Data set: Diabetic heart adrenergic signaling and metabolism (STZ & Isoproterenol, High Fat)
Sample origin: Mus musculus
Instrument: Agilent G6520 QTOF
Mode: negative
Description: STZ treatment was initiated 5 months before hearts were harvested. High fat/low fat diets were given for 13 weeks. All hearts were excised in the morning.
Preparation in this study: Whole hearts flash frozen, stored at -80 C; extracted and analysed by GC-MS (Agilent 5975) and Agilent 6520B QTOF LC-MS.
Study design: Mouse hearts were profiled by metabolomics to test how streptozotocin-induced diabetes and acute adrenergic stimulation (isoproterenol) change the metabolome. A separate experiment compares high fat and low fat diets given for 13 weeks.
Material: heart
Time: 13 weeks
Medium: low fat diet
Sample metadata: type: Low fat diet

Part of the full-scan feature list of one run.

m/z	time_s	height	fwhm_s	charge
279.053	639	1.1e3	7	-
233.089	640	1.4e3	10	-
860.495	640	9.6e2	18	-
180.916	641	2.6e3	41	-
846.469	641	2.2e3	72	-
791.514	641	8.5e2	49	-
821.438	642	1.2e3	32	-
421.207	643	1.3e3	8	-
574.473	643	1.0e3	70	1
405.136	644	1.5e3	57	-
784.458	644	1.4e3	67	-
443.111	644	1.1e3	18	-
832.515	644	8.6e2	7	-
247.037	644	8.5e2	20	-
628.518	645	1.9e3	65	-
806.468	645	9.6e2	29	-
833.499	645	8.2e2	16	-
217.103	646	1.1e3	25	-
886.503	646	7.8e2	20	-
238.872	648	1.3e3	31	-
129.011	648	9.5e2	13	-
629.519	648	9.1e2	21	-
821.543	648	8.6e2	6	-
405.074	648	7.5e2	8	-
145.050	649	1.3e3	24	-
150.011	649	8.1e2	10	-
383.096	650	3.6e3	18	1
172.088	650	7.4e2	5	-
878.554	651	1.1e3	16	1
134.037	652	9.1e2	25	-
820.536	654	2.3e3	112	-
795.523	654	1.4e3	4	-
160.051	655	8.9e2	11	-
451.153	655	8.7e2	11	-
244.087	656	2.2e3	11	-
321.065	657	2.8e3	13	-
276.048	657	2.2e3	11	-
256.063	657	1.4e3	7	-
437.157	657	1.3e3	11	-
452.156	658	3.7e3	10	-
